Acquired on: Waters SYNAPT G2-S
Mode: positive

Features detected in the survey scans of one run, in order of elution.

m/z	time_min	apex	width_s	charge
359.240	16.33	1.9e2	27	-
659.477	16.33	1.8e2	6	-
612.185	16.34	3.5e2	8	-
537.162	16.34	3.0e2	12	-
189.113	16.36	2.1e2	8	-
834.226	16.38	4.0e2	5	-
129.102	16.38	2.9e2	7	-
835.246	16.38	2.0e2	12	-
213.113	16.38	1.9e2	14	-
664.456	16.38	1.4e2	30	-
226.179	16.40	3.5e2	23	-
487.512	16.40	2.1e2	10	-
694.178	16.40	1.8e2	26	-
125.107	16.40	1.5e2	51	-
402.408	16.40	1.4e2	16	-
199.180	16.44	1.9e2	16	-
404.988	16.44	1.4e2	11	-
217.103	16.46	2.4e2	7	-
287.038	16.46	2.3e2	8	-
799.252	16.48	4.3e2	7	1
280.095	16.48	3.1e2	7	-
308.013	16.48	1.5e2	13	-
802.245	16.49	2.3e2	28	-
301.021	16.49	2.2e2	10	-
613.177	16.49	1.8e2	26	-
125.071	16.51	1.6e2	10	-
338.966	16.51	1.5e2	14	-
799.242	16.53	4.1e2	11	1
284.042	16.53	3.6e2	7	-
326.376	16.53	3.0e2	47	1
286.046	16.53	2.0e2	9	-
160.045	16.53	1.6e2	28	-
242.982	16.54	3.9e2	14	-
133.063	16.54	3.6e2	7	-
354.285	16.54	2.8e2	7	-
781.143	16.56	2.5e2	5	-
399.249	16.56	1.6e2	23	-
781.152	16.58	2.1e2	13	-
230.248	16.60	2.2e2	16	-
836.233	16.61	1.8e2	12	-
